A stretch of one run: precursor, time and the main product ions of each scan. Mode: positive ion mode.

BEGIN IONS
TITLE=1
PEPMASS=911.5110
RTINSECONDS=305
110.0045 5
169.0417 4
199.0722 4
205.1179 4
223.0926 5
246.9647 4
264.9640 4
272.9864 4
292.1438 5
296.2006 4
297.7542 4
325.1672 5
353.2634 4
355.1282 5
361.0145 4
383.1700 4
392.2571 4
420.0146 4
462.2269 5
468.1588 5
478.9117 4
513.2993 11
525.3082 4
595.2348 4
596.2482 7
599.2601 4
601.2612 100
602.2653 22
603.2695 12
604.2915 5
616.3268 4
617.2323 4
714.2465 4
761.3560 4
845.8889 5
866.1454 6
END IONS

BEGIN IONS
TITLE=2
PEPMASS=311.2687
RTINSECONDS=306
93.0855 5
97.0644 6
109.1042 6
121.1020 5
123.1150 6
125.0516 7
135.1171 6
137.0921 5
147.0774 5
147.1136 5
153.1238 5
155.1052 5
155.1424 6
161.1359 6
175.1479 5
207.0986 100
208.1010 11
216.1268 5
231.1087 6
232.1415 9
237.2202 13
239.0848 8
265.1372 10
265.2102 5
266.1607 6
269.0843 5
269.2246 5
273.1025 6
274.1220 6
275.1996 13
276.2017 6
280.8148 5
291.1897 14
293.2110 18
309.1426 5
309.2042 20
END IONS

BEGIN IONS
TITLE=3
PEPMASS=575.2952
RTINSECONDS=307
95.0853 13
109.0256 11
136.1685 11
143.0007 11
146.9718 14
149.0184 11
155.0730 14
199.0273 18
201.0059 11
209.0815 12
212.9778 13
217.0406 11
237.0245 12
248.9958 12
257.2527 12
258.2528 10
262.1854 11
275.0493 13
277.1319 11
285.1434 11
291.2041 14
293.1849 15
306.3280 12
309.1558 11
313.2739 18
314.1270 13
331.2808 36
332.2918 15
341.0551 13
353.2642 100
354.2804 13
454.2138 12
461.2476 11
473.2494 10
529.2673 33
530.2692 14
END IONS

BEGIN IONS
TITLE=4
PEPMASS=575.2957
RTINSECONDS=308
104.9663 16
116.9809 13
144.9875 17
158.9179 19
158.9955 13
181.1185 16
182.1216 14
201.0038 23
209.0124 16
219.0122 14
228.7668 21
233.0277 14
246.9552 18
249.0009 37
257.1920 15
265.0870 14
265.1356 16
275.0491 16
293.1884 20
294.1831 27
305.1760 14
313.2683 47
314.2785 20
314.3702 15
330.2214 23
331.2880 26
333.2916 19
353.2647 100
379.2066 15
380.1954 15
473.2404 16
507.4366 18
529.2663 76
530.2682 28
531.2620 17
532.2779 18
END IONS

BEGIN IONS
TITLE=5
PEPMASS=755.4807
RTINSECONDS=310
97.0278 2
156.0320 2
265.1349 36
266.1429 4
267.1463 3
274.1441 3
293.0597 3
311.1694 3
348.2424 3
383.6917 3
385.1822 2
410.2784 2
422.2643 2
427.2353 2
429.2655 11
429.7691 4
430.2693 4
473.3079 2
489.2619 2
501.2773 2
507.3033 2
509.6681 2
510.2931 100
510.3857 4
510.5476 2
510.7930 87
511.2964 14
511.7927 9
512.2928 10
513.3048 3
514.7922 2
529.2421 2
529.2770 3
571.2535 2
718.3361 2
753.3698 2
END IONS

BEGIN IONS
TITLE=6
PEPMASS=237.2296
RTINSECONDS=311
87.0834 24
90.0349 19
95.0842 15
97.0658 41
99.0812 22
107.0892 18
109.1024 19
112.0868 22
121.1018 34
122.1069 20
123.1166 60
125.0540 16
125.1004 17
127.1117 18
129.1323 17
135.1158 49
136.1167 20
137.1304 26
141.1325 22
146.0076 22
147.1162 21
149.1319 46
153.1359 25
155.1435 19
163.1454 18
168.1396 21
189.1165 15
196.0900 27
198.1212 14
216.1236 20
219.1417 18
219.2067 100
223.1012 15
231.9685 28
235.1253 32
235.2230 18
END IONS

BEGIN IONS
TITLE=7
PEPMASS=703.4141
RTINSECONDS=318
154.9340 51
227.9486 57
248.9605 45
260.1202 51
273.0385 67
279.2258 45
305.2034 55
306.0280 47
313.2664 47
318.8031 55
345.1630 48
365.2081 46
371.1651 46
402.2318 46
445.0306 46
457.1570 47
463.1207 44
479.4030 47
505.2505 45
509.3070 49
525.3392 48
539.2465 45
541.3328 71
542.3477 74
543.3447 45
559.7957 52
570.2501 48
596.1238 53
599.2035 51
604.0311 54
611.3654 44
635.1578 52
643.2635 44
656.2498 45
684.3287 59
701.3704 100
END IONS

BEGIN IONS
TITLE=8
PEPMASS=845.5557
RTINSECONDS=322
161.0097 48
207.0631 68
212.0499 47
217.1077 43
226.9439 100
299.1874 69
315.1148 48
341.0491 64
347.2144 58
353.2720 36
357.1560 46
369.2200 57
433.1626 49
451.2320 51
505.1388 46
510.2642 51
513.3091 31
539.3178 98
606.6949 60
651.1211 51
686.2356 51
687.4247 47
707.0673 49
759.5712 52
767.3575 53
779.4337 58
787.2260 43
808.0044 53
813.4726 43
838.6967 49
841.5726 46
842.5106 86
END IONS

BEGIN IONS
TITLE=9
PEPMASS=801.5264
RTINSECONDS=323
200.0558 73
225.0792 61
253.1607 68
329.1947 68
330.1812 75
358.4322 63
361.1047 63
373.1846 71
375.4062 97
392.8755 71
397.2384 88
402.1960 73
415.6652 69
449.0702 100
477.3008 59
487.1511 59
511.2267 68
513.2961 61
536.2100 66
539.3113 68
540.3181 61
551.2683 75
565.8296 83
601.2612 98
697.6582 63
699.4308 73
730.7691 68
734.9929 61
738.4662 61
754.3203 63
756.8805 64
759.2092 80
773.8875 63
780.4730 71
796.2808 80
797.4268 63
END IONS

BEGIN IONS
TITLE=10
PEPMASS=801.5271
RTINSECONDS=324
147.0796 96
218.9148 81
221.1377 89
226.9552 92
229.0647 72
231.0691 75
249.1145 96
263.0913 85
284.1784 58
324.9084 66
346.0288 72
364.2162 85
385.2368 72
401.2866 85
437.2146 100
507.2613 68
513.2897 74
513.3619 66
513.8851 70
514.3156 77
524.4595 92
539.3053 64
540.3472 72
547.5460 70
550.0776 66
619.2394 81
642.9055 83
663.3249 70
727.8241 66
749.4692 94
751.3118 68
759.0833 81
781.2239 74
798.4838 74
798.5513 72
799.4908 70
END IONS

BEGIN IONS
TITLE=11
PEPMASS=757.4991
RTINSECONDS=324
93.0738 81
198.9456 84
221.2205 74
257.1311 82
266.0792 68
275.1241 70
278.2123 63
280.8878 95
293.0575 81
314.2817 61
315.1750 86
329.1623 74
341.1668 89
341.2054 84
349.0636 72
372.1282 77
388.2386 70
413.2628 81
419.6878 79
456.3448 63
457.4338 75
492.3702 67
514.7787 82
596.0560 61
605.0736 74
626.3962 86
658.8016 65
680.5339 65
684.3134 63
694.3664 100
710.3840 70
714.2508 63
718.3840 72
725.5119 63
754.0527 75
754.4189 79
END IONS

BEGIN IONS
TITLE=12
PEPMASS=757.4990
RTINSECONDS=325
214.1125 55
220.9365 53
231.1266 64
232.0988 67
263.1204 73
275.9600 71
279.2459 88
307.2130 55
331.1766 55
331.2273 56
339.0199 62
339.2654 64
350.8880 56
373.1694 53
391.1891 86
415.1422 56
432.2024 86
456.7574 61
463.1295 70
488.1709 61
489.2752 100
492.2864 76
515.3298 85
526.2157 74
531.8275 61
541.2636 64
563.1961 61
614.0999 64
679.1174 56
679.2004 58
699.1732 59
704.6407 79
710.8245 67
715.7729 58
755.1243 67
755.3486 56
END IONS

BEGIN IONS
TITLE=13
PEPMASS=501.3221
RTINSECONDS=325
109.1024 19
147.1038 26
156.0483 19
173.0234 21
175.1503 21
204.9809 18
234.1255 22
275.1242 19
291.1935 18
296.0221 19
299.1703 18
337.2729 22
338.2779 31
342.2153 18
345.2038 16
346.9031 18
361.1200 19
363.2181 17
395.2816 20
398.2824 18
404.2702 21
408.8930 17
414.1615 18
425.1911 22
431.1811 23
434.2901 18
450.6786 18
463.1453 22
471.5446 22
477.7794 24
482.3185 16
485.3389 17
498.7765 17
499.2521 19
499.3214 100
499.3944 23
END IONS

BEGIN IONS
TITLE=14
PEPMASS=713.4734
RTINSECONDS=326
132.9894 71
137.0965 60
160.1192 65
162.1250 68
171.1151 53
171.9309 67
175.1108 74
200.1010 58
205.1176 56
262.0916 69
301.0941 57
307.1641 58
331.1911 53
342.2079 75
354.2811 67
416.0591 60
419.2295 58
425.1606 75
448.1472 61
469.3475 62
483.1361 69
522.0923 54
529.1461 56
552.3952 56
562.2944 64
567.3362 57
596.5178 72
607.0482 62
636.9449 56
639.8513 71
650.0046 69
665.3203 58
668.9133 56
678.8270 67
696.2767 68
710.3568 100
END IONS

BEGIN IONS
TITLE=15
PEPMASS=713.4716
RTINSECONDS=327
171.0605 74
243.1234 79
269.1461 58
271.1184 67
273.0618 100
277.1383 59
289.1901 74
303.1663 67
332.1698 62
335.1965 82
373.2388 76
385.2566 80
394.2300 95
401.2092 58
432.4301 58
435.2322 59
442.2980 62
466.9536 59
502.1558 74
526.1611 67
552.2925 67
577.1768 62
581.3486 58
587.9072 61
613.1979 61
613.4493 58
617.6660 58
630.1528 61
631.4273 67
635.4042 73
642.3560 71
667.2778 67
672.2582 65
695.1957 74
709.9496 58
710.4057 58
END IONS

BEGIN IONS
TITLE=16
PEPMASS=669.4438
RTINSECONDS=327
113.0623 42
177.1604 44
181.1238 45
182.0866 57
224.0833 42
234.9332 51
243.8687 67
291.1631 47
309.1801 55
315.2034 55
326.2193 52
327.1545 40
341.2060 53
350.9552 44
361.1920 49
369.2089 57
373.1542 47
391.2444 43
395.2738 51
404.2344 43
447.1832 49
455.2574 45
507.2302 42
508.3135 48
529.1142 55
593.2902 48
595.1093 41
601.2515 71
604.2469 47
613.2324 41
646.3569 56
650.3348 42
652.2393 42
655.3994 51
665.4208 45
666.4315 100
END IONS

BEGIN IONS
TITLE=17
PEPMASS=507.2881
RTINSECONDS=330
137.1058 57
157.1614 44
176.9946 44
179.0646 47
194.9992 100
249.2244 44
259.1326 45
300.9110 46
313.2737 70
314.2711 35
315.2915 38
329.2664 53
330.2897 43
335.1868 75
353.2740 87
370.0082 43
371.1537 36
374.6508 38
398.6915 40
412.1670 42
413.1615 42
415.2239 59
440.1631 44
440.3201 61
444.7620 59
447.3301 40
460.7511 49
461.2340 40
464.2221 51
465.1616 66
473.2962 56
485.2729 66
488.3026 43
491.2138 43
505.3063 42
505.3580 38
END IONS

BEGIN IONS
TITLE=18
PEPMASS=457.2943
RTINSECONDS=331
125.1093 66
127.1139 54
130.0884 47
144.0806 100
192.9811 57
200.9350 53
202.1754 74
210.9732 68
236.1548 58
237.0793 55
243.1015 63
251.9905 50
268.0206 55
285.0925 50
287.0583 49
315.0760 46
317.1807 68
318.1710 51
325.1810 63
331.1221 55
335.1904 54
357.1372 54
359.1031 57
359.1974 58
370.8738 49
379.2098 55
399.2440 62
399.3156 50
414.1998 34
429.1171 50
440.3577 57
455.2655 68
455.3122 51
END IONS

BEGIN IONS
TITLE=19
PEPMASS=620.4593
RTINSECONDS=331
121.0689 83
146.1037 70
165.0878 70
186.1179 94
207.1462 81
219.1357 70
219.1769 87
230.2469 83
233.1861 94
249.0014 85
270.1033 100
272.9432 68
275.1901 79
299.1805 77
307.1441 68
311.1917 96
312.2563 68
317.1849 77
323.2675 74
357.0094 81
362.0280 75
375.1672 94
375.1980 68
424.8445 85
427.2558 79
437.1729 70
439.0432 87
444.2837 72
491.2623 96
492.3083 70
534.2532 77
578.5110 91
585.8481 77
603.4075 87
617.2501 72
618.2888 83
END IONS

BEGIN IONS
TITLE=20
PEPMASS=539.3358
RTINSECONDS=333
161.0876 5
162.0995 4
171.0594 7
186.0717 6
194.1190 5
199.0690 6
199.0897 4
200.1008 5
222.1538 7
235.1374 5
239.1398 5
255.9643 5
277.9867 7
287.1526 5
299.1357 5
323.0849 5
342.9886 5
351.1227 4
357.1733 4
359.1709 6
381.0840 5
391.2125 5
399.6735 5
425.2015 5
426.2114 5
428.9027 5
450.9910 5
465.2473 4
473.5651 5
480.4755 5
489.4730 4
494.3149 5
495.2312 5
498.5070 7
510.0213 6
537.3383 100
END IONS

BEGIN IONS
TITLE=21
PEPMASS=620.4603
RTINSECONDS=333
140.0364 64
145.0424 49
145.0999 55
150.0973 47
176.9934 47
181.1210 53
184.0629 58
198.2107 45
199.0465 56
233.1033 66
245.0758 48
245.1536 56
259.1037 48
263.1041 48
277.1777 64
292.1960 45
301.1250 65
312.1261 75
313.1818 53
317.1494 61
322.2091 58
335.2195 62
336.9561 49
342.1451 60
381.2200 70
423.6925 53
428.1941 66
456.0173 75
459.2401 48
468.0417 56
495.9445 60
562.1053 61
579.7512 47
603.4072 65
604.4005 100
606.4448 62
END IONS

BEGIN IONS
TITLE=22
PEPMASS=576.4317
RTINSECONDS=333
113.1278 33
140.9895 33
148.0805 29
149.0945 37
155.0603 36
158.9955 34
169.0775 28
171.0630 28
173.1804 28
177.1152 31
200.0952 36
230.9873 62
233.1866 30
236.1455 35
263.9828 33
265.1579 30
266.1407 33
277.2103 64
293.0607 28
313.2675 51
333.1313 27
335.2487 28
352.2086 32
353.2620 57
354.2606 34
358.2136 38
389.6828 28
447.2416 33
473.1878 31
530.2678 67
538.7059 30
539.2048 40
539.3389 33
559.3782 100
560.3870 44
573.3718 30
END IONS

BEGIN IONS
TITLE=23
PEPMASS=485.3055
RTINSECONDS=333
95.0890 6
143.0861 4
155.0107 4
158.9955 4
173.0128 4
207.0602 4
207.1433 4
215.8134 4
223.9877 5
231.1446 5
236.9107 5
239.2259 4
242.9928 6
247.0549 4
262.2236 5
266.1245 4
313.2714 100
314.2772 33
315.0184 4
315.2780 9
325.2762 5
351.0526 4
378.0985 4
393.2344 7
395.2369 4
403.1263 5
412.0982 6
418.8604 4
424.1965 5
440.1823 4
443.7300 5
449.2653 12
450.2690 12
467.2791 7
471.1424 5
483.2588 5
END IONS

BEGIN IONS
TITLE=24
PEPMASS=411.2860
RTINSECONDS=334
113.0233 26
135.1184 23
151.0155 20
156.0389 100
157.0417 23
157.0991 18
161.1028 24
169.0461 71
171.0968 20
177.1258 18
183.0641 41
188.0245 18
197.0747 29
198.0875 45
211.0972 19
211.1438 21
223.1427 23
240.1311 75
255.1172 29
255.1532 29
257.1324 24
262.1270 19
263.1364 20
267.1319 24
269.1331 52
278.1428 23
282.1357 31
283.2642 20
286.1049 22
335.2178 30
348.1532 19
371.1634 25
391.3622 21
393.2565 77
397.1671 20
409.2608 24
END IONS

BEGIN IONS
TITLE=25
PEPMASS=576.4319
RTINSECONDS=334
121.0632 36
131.0002 72
144.0328 36
146.9686 29
147.0796 34
149.0969 34
171.1151 35
177.1205 29
189.9904 34
199.0971 30
203.1074 30
213.1380 33
214.9548 29
219.0208 36
230.9964 29
243.1182 33
255.9644 36
259.0237 36
277.2150 32
297.1633 31
303.2146 29
307.1013 32
313.2643 42
343.1804 31
352.1266 33
353.2667 100
355.3005 35
357.2388 35
365.2652 32
375.2019 36
447.2586 52
456.2172 32
474.4919 39
483.2759 31
529.2736 53
531.2767 34
END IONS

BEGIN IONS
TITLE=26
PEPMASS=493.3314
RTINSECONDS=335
65.0211 57
112.1183 54
123.1161 63
141.0509 58
142.0620 72
150.1339 57
155.0681 86
189.1438 58
195.1408 56
200.0952 54
200.1150 59
209.1330 52
224.7715 52
232.0896 54
237.0793 65
237.2183 100
248.1699 56
255.2354 68
271.1411 51
273.1405 54
275.1241 62
287.1460 53
313.2700 98
317.1636 58
328.1701 53
329.2662 52
330.2701 88
337.1974 58
356.9116 52
370.1652 65
381.1852 99
409.7504 64
415.3204 57
469.6793 60
482.2484 53
490.2484 54
END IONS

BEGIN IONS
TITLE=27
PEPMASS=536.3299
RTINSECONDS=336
115.1071 16
127.0340 15
131.0025 15
156.0361 16
191.0012 16
197.1111 15
199.0880 17
243.1015 15
243.1325 15
244.1048 15
244.1296 16
245.2258 31
251.1319 16
261.0198 15
263.2375 44
265.2441 16
268.2911 18
269.1426 16
271.1645 16
275.0445 27
278.1444 74
279.1442 17
280.0279 16
287.1563 19
293.0539 27
293.0983 16
315.6662 16
319.1867 21
325.1487 15
337.2718 19
338.2068 18
355.2810 100
377.2617 15
457.3614 16
510.5115 16
533.8394 15
END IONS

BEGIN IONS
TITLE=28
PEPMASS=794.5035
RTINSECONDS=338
133.0788 10
156.0829 8
229.1545 10
233.1731 11
265.1740 9
278.1437 21
278.2157 10
295.2178 8
332.0714 12
351.2494 8
396.6990 10
401.1947 11
411.2946 11
443.3234 9
455.2761 16
485.2158 10
499.3318 9
532.2856 9
535.9978 9
536.3094 100
536.8041 28
537.3182 22
537.8298 17
538.3010 12
539.1123 10
539.2922 9
549.3027 11
555.3595 12
653.2452 11
696.6752 9
714.8248 10
740.4141 9
760.3828 9
764.4931 9
791.4561 24
792.4668 10
END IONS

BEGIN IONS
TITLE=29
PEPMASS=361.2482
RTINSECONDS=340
123.1162 58
149.0169 56
165.0676 58
166.9985 69
170.0729 76
187.1458 71
189.0947 56
193.1168 56
195.1354 74
197.9057 58
220.1505 98
225.0795 61
245.1415 69
265.0740 56
277.0683 61
283.1673 76
284.1561 63
284.8980 56
291.1496 69
299.0913 73
307.1155 100
322.1917 58
326.1043 73
329.2745 73
335.2017 60
340.6673 69
359.2008 68
359.2451 53
END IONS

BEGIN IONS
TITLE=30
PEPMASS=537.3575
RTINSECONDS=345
120.0769 54
129.0510 57
131.1096 64
155.0109 60
177.1063 85
198.8474 57
214.1155 69
227.1995 100
229.2185 58
237.0641 65
238.1500 57
239.0169 68
242.0199 51
260.0916 81
267.0768 61
269.1166 69
297.1052 67
317.2206 56
319.1304 56
332.1661 54
355.2870 51
358.0858 51
365.9884 51
384.4094 50
393.1716 56
411.1901 53
417.2047 75
417.2657 50
422.8536 50
434.0539 65
437.5020 56
466.7428 53
476.0976 53
509.9904 51
519.4901 78
530.6488 81
END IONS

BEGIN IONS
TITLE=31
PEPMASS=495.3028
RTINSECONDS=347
109.1024 21
145.0832 20
155.0703 18
157.1016 17
161.1281 17
174.1430 17
197.0945 16
207.1033 24
211.0820 18
218.1189 20
227.1988 59
252.7366 21
274.1447 17
275.1275 17
285.1531 19
288.9125 17
297.1600 21
319.0307 20
321.1671 19
339.1885 17
365.1437 18
393.0847 16
416.2579 18
421.2260 17
441.0180 17
447.1770 31
474.1757 16
485.2994 24
492.2747 17
493.3108 100
END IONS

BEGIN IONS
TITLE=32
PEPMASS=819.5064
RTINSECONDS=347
203.0410 2
321.1426 10
323.1478 2
421.2316 100
422.2346 23
423.2357 7
527.3190 3
END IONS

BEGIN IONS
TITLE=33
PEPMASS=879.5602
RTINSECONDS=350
167.0318 56
173.0941 66
187.1511 79
207.1376 58
211.1091 69
221.0548 64
229.0738 56
295.0915 82
349.1864 64
369.1743 100
379.1752 63
386.3587 56
397.2544 60
421.2348 77
421.3079 60
437.1938 74
447.2208 77
481.3006 68
485.3170 58
512.7083 61
528.3320 60
532.1487 74
539.3345 56
546.2057 61
547.3318 64
549.8536 61
550.9882 87
567.2650 63
581.3243 63
646.3869 64
651.3600 66
679.1899 64
683.3679 69
705.5866 64
817.9404 60
875.4710 58
END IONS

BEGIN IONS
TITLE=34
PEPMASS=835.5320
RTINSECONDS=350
113.0707 27
133.0881 34
189.1219 25
199.0242 28
208.1040 29
210.0647 30
213.0887 29
249.1082 25
257.1439 23
257.2492 24
295.9536 24
301.1631 24
307.2319 28
335.1250 30
349.2347 26
351.2235 27
365.1339 35
371.1653 27
383.2201 27
421.2313 100
422.2357 38
435.2073 57
437.1980 32
443.0891 24
471.2593 26
495.3998 29
511.2943 32
513.3033 25
523.2342 24
538.9094 28
585.2512 30
599.2427 29
683.2464 24
693.3757 24
831.5425 24
833.4907 29
END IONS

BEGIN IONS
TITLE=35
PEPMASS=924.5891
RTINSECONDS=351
151.0693 4
181.1291 4
205.0777 3
227.1231 4
229.1190 4
243.9432 3
251.0721 4
283.0767 4
289.2271 4
321.9450 4
335.2196 6
337.8629 4
363.1764 4
421.2357 5
431.0446 4
433.9500 3
442.7248 4
517.2524 3
525.2834 5
548.7855 4
576.3496 3
606.8863 4
609.2582 4
610.2672 5
610.3328 4
615.2764 9
615.3728 3
616.2864 6
628.4251 4
677.9843 7
688.2705 4
789.9891 11
809.4210 4
922.0096 100
922.1345 5
923.0132 29
END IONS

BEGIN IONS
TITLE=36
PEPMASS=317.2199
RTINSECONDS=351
130.8818 30
149.1407 35
156.1378 28
159.0809 28
169.1010 28
180.9792 31
181.0488 36
213.9582 29
240.9946 36
258.2685 37
275.0681 36
275.1572 35
278.1446 47
280.1545 31
291.0913 36
293.1427 31
295.2317 28
299.1669 33
301.1943 31
314.3400 56
315.2250 100
315.3426 91
END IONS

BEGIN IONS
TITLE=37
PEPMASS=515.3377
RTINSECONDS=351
107.0851 12
147.0266 12
149.1310 13
155.1422 12
176.0232 12
180.1849 15
181.1212 11
185.0411 21
200.1376 10
203.0530 13
218.0971 14
243.1326 13
263.2366 22
277.0984 11
283.1102 14
319.2583 12
326.0826 12
338.2838 15
342.1822 11
345.1225 12
347.0959 11
366.3197 13
376.1741 11
384.1596 11
397.2346 11
402.1523 12
416.1484 11
417.2005 11
422.2726 13
432.2107 11
465.2949 12
475.3205 12
512.3389 16
512.8436 14
513.3021 100
513.5244 11
END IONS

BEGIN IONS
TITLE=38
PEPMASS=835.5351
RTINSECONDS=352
113.0242 71
159.1135 57
169.0363 61
187.1103 69
227.1941 65
228.2012 60
229.2004 61
246.9551 54
263.1559 67
283.2442 76
285.1162 72
293.1052 85
326.9564 56
383.1773 56
395.1590 67
396.9967 57
421.2317 57
429.2287 67
449.1969 68
516.3383 74
531.2815 64
533.2880 57
540.3334 100
551.9744 56
574.3115 58
580.3316 56
591.3574 61
652.1171 71
681.9573 58
732.7721 67
746.8348 69
748.8866 64
775.0953 75
833.4410 76
833.4968 63
833.8571 64
END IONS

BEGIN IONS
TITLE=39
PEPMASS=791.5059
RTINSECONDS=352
133.0996 55
186.1316 50
194.1136 59
207.1005 51
249.2151 55
267.1385 54
291.1902 52
295.2317 48
311.2585 55
313.2786 55
333.2914 60
353.2068 48
363.6962 63
367.2001 64
372.2166 47
390.2569 48
391.2364 57
393.2623 58
396.2674 49
414.1574 64
429.3317 63
441.2563 51
443.1605 47
447.1872 48
515.3145 100
516.3257 51
524.3685 56
567.3078 54
575.7717 49
610.5050 51
622.3535 50
696.4501 52
706.2953 48
713.1505 51
765.7985 51
789.4142 49
END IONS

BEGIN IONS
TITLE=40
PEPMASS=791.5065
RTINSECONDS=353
140.1425 51
147.1182 34
242.1932 43
245.1413 36
270.2407 39
271.1313 42
295.2179 35
296.2618 43
304.1579 39
305.1966 32
313.2743 66
314.2676 32
315.2742 39
322.0485 32
328.1953 33
331.2127 48
345.2037 43
376.8266 35
393.2385 44
446.2575 37
453.2119 36
475.1902 43
507.2747 34
515.3152 100
519.3174 33
536.3115 32
561.2848 45
565.6072 35
610.4261 35
637.2015 37
645.0012 41
645.3651 39
713.3893 35
725.1473 37
772.5318 36
788.9244 37
END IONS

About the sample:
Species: Cyanobacteria
Instrument: maXis
Preparation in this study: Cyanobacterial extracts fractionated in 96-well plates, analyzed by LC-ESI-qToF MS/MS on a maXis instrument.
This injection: method: LC-ESI-qToF MS/MS, maXis
Dataset: Cyanobacteria
